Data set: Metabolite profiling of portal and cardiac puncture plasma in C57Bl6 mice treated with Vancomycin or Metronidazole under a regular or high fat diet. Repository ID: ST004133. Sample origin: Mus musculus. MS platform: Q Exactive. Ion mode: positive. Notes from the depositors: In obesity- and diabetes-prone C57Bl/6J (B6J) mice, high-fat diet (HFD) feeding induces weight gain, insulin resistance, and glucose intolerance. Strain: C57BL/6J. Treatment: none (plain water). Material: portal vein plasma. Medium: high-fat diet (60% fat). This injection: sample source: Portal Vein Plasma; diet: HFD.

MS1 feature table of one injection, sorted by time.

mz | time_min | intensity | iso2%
144.101 | 8.63 | 1.5e5 | -
584.352 | 8.64 | 1.3e6 | -
262.126 | 8.64 | 1.7e5 | -
104.106 | 8.65 | 7.7e5 | -
245.159 | 8.65 | 3.2e5 | -
128.018 | 8.66 | 6.3e5 | -
256.211 | 8.67 | 5.6e5 | -
585.355 | 8.67 | 3.2e5 | -
253.182 | 8.67 | 2.6e5 | -
284.205 | 8.67 | 4.0e5 | -
192.061 | 8.68 | 5.0e5 | -
261.142 | 8.68 | 2.4e5 | -
85.028 | 8.68 | 1.8e5 | -
110.008 | 8.68 | 8.8e5 | -
276.117 | 8.69 | 7.8e5 | -
244.211 | 8.69 | 2.5e6 | -
152.035 | 8.69 | 7.8e5 | -
100.111 | 8.70 | 1.9e5 | -
293.188 | 8.70 | 1.5e5 | -
85.027 | 8.71 | 3.8e5 | -
112.005 | 8.71 | 1.8e5 | -
111.009 | 8.71 | 1.6e5 | -
128.018 | 8.72 | 1.2e6 | 18
205.120 | 8.72 | 1.1e6 | -
85.028 | 8.72 | 5.8e5 | -
144.981 | 8.72 | 4.2e5 | -
407.236 | 8.72 | 3.1e5 | -
94.045 | 8.72 | 2.9e5 | -
130.085 | 8.72 | 2.0e5 | -
167.030 | 8.72 | 1.4e5 | -
110.008 | 8.72 | 1.2e6 | -
226.103 | 8.72 | 7.2e5 | -
146.979 | 8.72 | 2.4e5 | -
354.009 | 8.72 | 2.4e5 | -
129.019 | 8.72 | 2.0e5 | -
100.111 | 8.73 | 1.8e5 | -
562.339 | 8.73 | 3.8e5 | -
145.049 | 8.74 | 5.2e5 | -
330.146 | 8.74 | 2.1e5 | -
149.023 | 8.74 | 1.6e5 | -
129.065 | 8.75 | 5.2e5 | -
562.840 | 8.75 | 2.2e5 | -
169.045 | 8.75 | 7.5e5 | -
353.007 | 8.75 | 2.1e5 | -
248.147 | 8.76 | 9.4e5 | -
272.206 | 8.76 | 3.1e5 | -
148.132 | 8.76 | 1.6e5 | -
606.365 | 8.76 | 1.4e6 | -
370.997 | 8.77 | 3.7e5 | -
166.052 | 8.78 | 2.3e6 | 5
262.163 | 8.78 | 1.8e6 | -
188.034 | 8.78 | 3.1e5 | -
352.013 | 8.78 | 2.1e5 | -
606.867 | 8.78 | 8.1e5 | -
171.148 | 8.78 | 7.4e5 | -
162.111 | 8.79 | 8.4e5 | -
159.075 | 8.80 | 8.6e5 | -
131.081 | 8.80 | 1.8e5 | -
147.120 | 8.81 | 1.9e6 | -
167.012 | 8.82 | 2.3e6 | -
132.138 | 8.82 | 2.2e5 | -
428.279 | 8.82 | 1.4e5 | -
102.127 | 8.84 | 2.5e6 | -
84.959 | 8.84 | 5.7e5 | -
221.168 | 8.84 | 2.7e5 | -
196.153 | 8.84 | 2.3e5 | -
189.086 | 8.87 | 6.3e5 | -
239.062 | 8.87 | 5.0e5 | -
584.853 | 8.87 | 2.4e5 | -
296.053 | 8.88 | 2.5e5 | -
146.080 | 8.88 | 1.6e5 | -
249.151 | 8.88 | 1.8e5 | -
345.197 | 8.89 | 2.5e5 | -
100.111 | 8.89 | 2.2e5 | -
184.093 | 8.90 | 2.3e6 | -
323.215 | 8.90 | 1.0e6 | -
135.101 | 8.90 | 2.9e5 | -
640.359 | 8.90 | 1.8e5 | -
163.109 | 8.90 | 2.2e6 | -
200.067 | 8.90 | 3.2e5 | -
129.978 | 8.90 | 2.9e5 | -
160.088 | 8.90 | 2.0e5 | -
584.352 | 8.91 | 5.0e5 | -
142.025 | 8.91 | 3.9e5 | -
128.070 | 8.91 | 1.8e5 | -
628.377 | 8.91 | 1.5e6 | -
248.147 | 8.91 | 1.3e6 | -
171.005 | 8.91 | 1.9e5 | -
232.927 | 8.91 | 1.5e5 | -
126.989 | 8.91 | 3.2e5 | -
300.199 | 8.91 | 1.8e5 | -
84.959 | 8.92 | 1.6e6 | -
102.033 | 8.92 | 3.7e5 | -
103.130 | 8.93 | 2.3e5 | -
122.546 | 8.93 | 4.0e5 | -
99.531 | 8.93 | 1.9e5 | -
90.525 | 8.93 | 1.7e5 | -
141.065 | 8.94 | 1.2e6 | -
132.076 | 8.94 | 1.4e5 | -
84.959 | 8.94 | 1.6e6 | -
195.122 | 8.94 | 7.1e5 | -
145.169 | 8.94 | 2.6e5 | -
255.942 | 8.95 | 2.0e5 | -
111.038 | 8.95 | 5.6e5 | -
152.946 | 8.95 | 4.6e5 | -
239.147 | 8.95 | 2.3e5 | -
243.181 | 8.95 | 7.7e5 | -
176.163 | 8.95 | 6.4e5 | -
193.973 | 8.95 | 3.9e5 | -
143.996 | 8.96 | 2.1e6 | -
84.959 | 8.96 | 1.5e6 | -
171.004 | 8.96 | 1.9e5 | -
170.957 | 8.96 | 1.6e5 | -
162.006 | 8.96 | 1.4e5 | -
273.953 | 8.96 | 1.8e5 | -
296.968 | 8.97 | 1.6e5 | -
208.038 | 8.97 | 8.7e5 | -
606.365 | 8.97 | 3.5e5 | -
185.022 | 8.98 | 1.1e6 | -
341.288 | 8.98 | 4.5e5 | -
296.043 | 8.98 | 1.6e5 | -
173.077 | 8.99 | 3.8e5 | -
138.054 | 8.99 | 2.5e5 | -
606.867 | 8.99 | 2.5e5 | -
119.089 | 9.01 | 1.0e6 | -
118.081 | 9.03 | 5.6e5 | -
127.122 | 9.04 | 3.7e5 | -
650.390 | 9.04 | 1.3e6 | -
102.033 | 9.05 | 2.6e5 | -
118.081 | 9.05 | 2.4e6 | -
202.037 | 9.07 | 2.5e5 | -
273.119 | 9.08 | 3.7e5 | -
258.142 | 9.08 | 1.4e5 | -
120.090 | 9.09 | 2.2e6 | -
120.092 | 9.09 | 6.5e5 | -
156.041 | 9.10 | 1.2e6 | -
141.071 | 9.10 | 4.0e5 | -
294.211 | 9.10 | 3.6e5 | -
628.377 | 9.11 | 5.2e5 | -
276.201 | 9.12 | 1.5e6 | -
118.082 | 9.12 | 1.3e6 | -
118.064 | 9.13 | 2.3e5 | -
100.075 | 9.13 | 2.1e5 | -
102.127 | 9.13 | 2.6e6 | -
173.091 | 9.13 | 3.5e5 | -
673.405 | 9.14 | 3.5e5 | -
672.403 | 9.15 | 9.7e5 | -
159.123 | 9.15 | 1.3e6 | -
84.959 | 9.15 | 8.1e5 | -
141.113 | 9.16 | 2.7e5 | -
119.089 | 9.17 | 1.4e6 | -
102.127 | 9.18 | 2.4e6 | -
208.038 | 9.18 | 5.4e5 | -
157.169 | 9.18 | 1.5e5 | -
278.216 | 9.18 | 2.1e5 | -
296.043 | 9.19 | 1.4e5 | -
243.181 | 9.19 | 2.4e5 | -
173.077 | 9.20 | 3.6e5 | -
454.280 | 9.20 | 1.5e5 | -
217.103 | 9.20 | 1.6e5 | -
140.105 | 9.21 | 6.2e5 | -
229.117 | 9.21 | 3.1e5 | -
241.029 | 9.24 | 9.5e5 | -
174.134 | 9.24 | 3.1e5 | -
650.892 | 9.24 | 2.8e5 | -
162.111 | 9.25 | 1.9e6 | -
217.153 | 9.25 | 1.4e5 | -
695.418 | 9.25 | 2.0e5 | -
140.606 | 9.26 | 6.9e5 | -
292.195 | 9.27 | 2.2e6 | -
279.202 | 9.27 | 4.7e5 | -
140.603 | 9.27 | 1.7e5 | -
175.108 | 9.27 | 1.6e5 | -
650.390 | 9.27 | 4.0e5 | -
95.060 | 9.28 | 1.8e5 | -
349.228 | 9.28 | 6.3e5 | -
468.956 | 9.28 | 2.7e5 | -
694.415 | 9.29 | 7.1e5 | -
197.100 | 9.29 | 7.5e5 | -
132.101 | 9.29 | 7.4e5 | -
176.115 | 9.29 | 7.1e5 | -
84.959 | 9.29 | 5.4e5 | -
130.097 | 9.29 | 3.1e5 | -
158.091 | 9.30 | 1.4e5 | -
287.140 | 9.30 | 4.1e5 | -
306.211 | 9.30 | 1.5e5 | -
163.132 | 9.31 | 7.2e5 | -
469.290 | 9.31 | 1.7e5 | -
189.133 | 9.31 | 4.3e5 | -
144.101 | 9.31 | 2.2e5 | -
240.027 | 9.32 | 1.6e5 | -
110.071 | 9.33 | 4.2e5 | -
178.058 | 9.33 | 9.3e5 | -
157.073 | 9.33 | 1.5e5 | -
84.959 | 9.34 | 4.8e5 | -
116.070 | 9.37 | 3.6e5 | -
148.042 | 9.37 | 8.4e5 | -
84.959 | 9.39 | 4.4e5 | -
214.080 | 9.39 | 1.5e5 | -
716.428 | 9.40 | 4.7e5 | -
214.084 | 9.40 | 1.8e5 | -
128.070 | 9.40 | 1.5e5 | -
483.966 | 9.41 | 2.3e5 | -
115.086 | 9.41 | 6.8e5 | -
155.078 | 9.42 | 3.2e5 | -
483.631 | 9.43 | 3.4e5 | -
212.102 | 9.43 | 3.3e5 | 30
84.959 | 9.43 | 4.2e5 | -
89.107 | 9.43 | 3.6e5 | -
89.107 | 9.46 | 6.4e5 | -
72.080 | 9.48 | 4.3e5 | -
115.086 | 9.49 | 8.1e5 | -
131.089 | 9.49 | 4.5e5 | -
129.101 | 9.49 | 4.4e5 | -
116.070 | 9.49 | 2.3e6 | -
84.080 | 9.49 | 7.2e5 | -
221.148 | 9.49 | 3.1e5 | -
291.010 | 9.50 | 2.4e5 | -
118.085 | 9.51 | 1.0e6 | -
101.107 | 9.51 | 1.9e5 | -
84.080 | 9.53 | 2.2e6 | -
102.127 | 9.53 | 2.2e6 | -
231.064 | 9.53 | 4.3e5 | -
185.068 | 9.53 | 3.3e5 | -
293.216 | 9.53 | 2.1e5 | -
129.101 | 9.54 | 1.9e6 | -
694.917 | 9.54 | 2.3e5 | -
171.148 | 9.54 | 6.8e5 | -
191.076 | 9.54 | 6.2e5 | -
498.641 | 9.54 | 3.4e5 | -
118.085 | 9.54 | 9.7e5 | -
163.132 | 9.54 | 7.9e5 | -
128.070 | 9.54 | 1.7e5 | -
468.956 | 9.54 | 1.6e5 | -
204.133 | 9.55 | 6.4e5 | -
132.076 | 9.55 | 3.8e5 | -
738.441 | 9.55 | 2.6e5 | -
170.091 | 9.56 | 5.0e5 | 3
226.115 | 9.56 | 3.4e5 | -
205.153 | 9.56 | 2.6e5 | -
498.307 | 9.57 | 4.9e5 | -
217.153 | 9.57 | 2.5e5 | -
217.103 | 9.57 | 1.5e5 | -
116.070 | 9.57 | 8.0e5 | -
214.077 | 9.58 | 1.4e5 | -
167.012 | 9.58 | 1.8e6 | -
203.138 | 9.58 | 2.4e5 | -
126.102 | 9.60 | 1.4e6 | -
84.959 | 9.60 | 3.2e5 | -
188.127 | 9.61 | 1.9e6 | -
109.075 | 9.63 | 2.5e5 | -
716.930 | 9.63 | 1.4e5 | -
127.105 | 9.64 | 4.9e5 | -
109.075 | 9.64 | 3.2e5 | -
716.428 | 9.65 | 1.8e5 | -
191.138 | 9.66 | 5.1e5 | -
483.631 | 9.67 | 1.5e5 | -
512.982 | 9.67 | 4.5e5 | -
84.959 | 9.67 | 3.2e5 | -
102.127 | 9.68 | 2.3e6 | -
144.101 | 9.68 | 9.6e5 | -
118.086 | 9.68 | 5.1e5 | -
122.071 | 9.69 | 5.2e5 | -
118.086 | 9.70 | 4.8e5 | -
84.959 | 9.70 | 3.1e5 | -
167.012 | 9.72 | 1.7e6 | -
738.442 | 9.77 | 1.4e5 | -
84.959 | 9.79 | 2.9e5 | -
174.159 | 9.79 | 2.0e5 | -
527.658 | 9.80 | 3.5e5 | -
296.043 | 9.80 | 1.4e5 | -
435.110 | 9.81 | 1.6e5 | -
413.128 | 9.81 | 1.7e5 | -
171.148 | 9.81 | 6.3e5 | -
130.086 | 9.81 | 3.5e5 | -
148.042 | 9.82 | 3.2e5 | 3
118.086 | 9.83 | 3.9e5 | -
143.153 | 9.83 | 3.1e5 | -
204.146 | 9.85 | 1.4e5 | -
118.086 | 9.87 | 3.7e5 | -
84.959 | 9.88 | 2.5e5 | -
102.127 | 9.88 | 2.4e6 | -
171.148 | 9.89 | 7.2e5 | -
276.153 | 9.89 | 1.6e5 | -
512.982 | 9.89 | 2.4e5 | -
542.668 | 9.90 | 1.8e5 | -
240.179 | 9.91 | 2.4e5 | -
227.112 | 9.92 | 5.7e5 | -
118.086 | 9.93 | 3.5e5 | -
241.153 | 9.94 | 6.0e5 | -
542.333 | 9.94 | 2.6e5 | -
167.012 | 9.97 | 1.3e6 | -
84.959 | 9.97 | 2.4e5 | -
124.086 | 9.97 | 2.3e5 | -
75.099 | 9.98 | 4.7e5 | -
192.073 | 10.01 | 2.9e5 | -
84.959 | 10.01 | 2.4e5 | -
84.959 | 10.03 | 2.4e5 | -
557.342 | 10.03 | 1.5e5 | -
124.086 | 10.04 | 1.6e5 | -
557.007 | 10.05 | 1.6e5 | -
167.012 | 10.05 | 1.2e6 | -
103.122 | 10.09 | 2.7e5 | -
214.099 | 10.10 | 1.4e5 | -
171.148 | 10.12 | 5.8e5 | -
128.070 | 10.12 | 1.6e5 | -
102.127 | 10.12 | 2.3e6 | -
161.128 | 10.12 | 2.8e5 | 3
357.210 | 10.19 | 1.9e5 | -
167.012 | 10.19 | 1.2e6 | -
542.333 | 10.19 | 1.4e5 | -
231.169 | 10.22 | 1.7e5 | -
128.070 | 10.22 | 1.5e5 | -
355.152 | 10.22 | 1.4e5 | -
145.096 | 10.23 | 1.9e5 | -
177.122 | 10.24 | 2.2e5 | -
125.985 | 10.26 | 1.1e6 | -
167.012 | 10.26 | 1.0e6 | -
170.091 | 10.26 | 4.2e5 | -
118.085 | 10.26 | 2.6e5 | -
128.070 | 10.28 | 1.4e5 | -
128.070 | 10.32 | 1.5e5 | -
103.130 | 10.33 | 1.6e5 | -
118.085 | 10.37 | 2.7e5 | -
102.127 | 10.39 | 2.2e6 | -
167.012 | 10.39 | 1.1e6 | -
84.959 | 10.39 | 2.0e5 | -
113.107 | 10.39 | 3.5e5 | -
128.070 | 10.41 | 1.6e5 | -
167.012 | 10.49 | 9.9e5 | -
100.075 | 10.51 | 1.7e5 | -
128.070 | 10.52 | 1.5e5 | -
167.012 | 10.55 | 9.5e5 | -
75.099 | 10.56 | 4.0e5 | -
135.101 | 10.56 | 2.3e5 | -
104.106 | 10.58 | 4.0e5 | -
163.132 | 10.60 | 6.9e5 | -
167.012 | 10.60 | 9.7e5 | -
84.959 | 10.60 | 2.1e5 | -
296.064 | 10.60 | 1.8e5 | 5
128.070 | 10.60 | 1.5e5 | -
104.106 | 10.61 | 3.9e5 | -
241.128 | 10.62 | 2.1e6 | -
171.148 | 10.62 | 6.1e5 | -
121.068 | 10.63 | 4.6e5 | -
260.195 | 10.67 | 1.9e5 | -
118.085 | 10.67 | 2.1e5 | -
167.012 | 10.69 | 9.1e5 | -
163.132 | 10.72 | 6.6e5 | -
128.070 | 10.72 | 1.5e5 | -
171.148 | 10.74 | 5.7e5 | -
79.021 | 10.75 | 2.5e6 | -
171.148 | 10.76 | 5.5e5 | -
128.070 | 10.77 | 1.4e5 | -
167.012 | 10.80 | 8.4e5 | -
84.959 | 10.81 | 1.8e5 | -
75.099 | 10.84 | 4.5e5 | -
79.021 | 10.85 | 2.5e6 | -
167.012 | 10.85 | 8.6e5 | -
171.148 | 10.85 | 5.6e5 | -
128.070 | 10.86 | 1.5e5 | -
171.148 | 10.91 | 5.7e5 | -
247.183 | 10.91 | 1.5e5 | -
123.593 | 10.92 | 2.6e5 | -
246.179 | 10.93 | 1.3e6 | -
128.070 | 10.93 | 1.5e5 | -
214.099 | 10.93 | 1.4e5 | -
84.959 | 10.94 | 2.0e5 | -
167.012 | 10.95 | 8.5e5 | -
171.148 | 10.97 | 5.5e5 | -
205.153 | 10.97 | 3.9e5 | -
79.021 | 10.98 | 2.4e6 | -
163.132 | 11.01 | 6.8e5 | -
100.075 | 11.04 | 1.8e5 | -
128.070 | 11.04 | 1.6e5 | -
163.132 | 11.07 | 7.1e5 | -
171.148 | 11.07 | 5.9e5 | -
214.080 | 11.07 | 1.4e5 | -
242.640 | 11.08 | 1.4e6 | -
167.012 | 11.09 | 8.3e5 | -
128.070 | 11.15 | 1.5e5 | -
167.012 | 11.17 | 8.3e5 | -
128.070 | 11.17 | 1.4e5 | -
171.148 | 11.19 | 5.4e5 | -
129.101 | 11.20 | 2.2e5 | -
102.127 | 11.21 | 2.0e6 | -
75.099 | 11.23 | 4.6e5 | -
129.101 | 11.26 | 8.4e5 | -
167.012 | 11.27 | 8.3e5 | -
128.070 | 11.32 | 1.5e5 | -
214.646 | 11.33 | 2.6e5 | -
214.077 | 11.33 | 1.6e5 | -
214.097 | 11.33 | 1.4e5 | -
130.085 | 11.34 | 2.7e5 | -
84.959 | 11.34 | 2.0e5 | -
214.099 | 11.36 | 1.5e5 | -
102.127 | 11.36 | 2.1e6 | -
125.985 | 11.36 | 8.7e5 | -
171.148 | 11.36 | 5.7e5 | -
128.070 | 11.37 | 1.5e5 | -
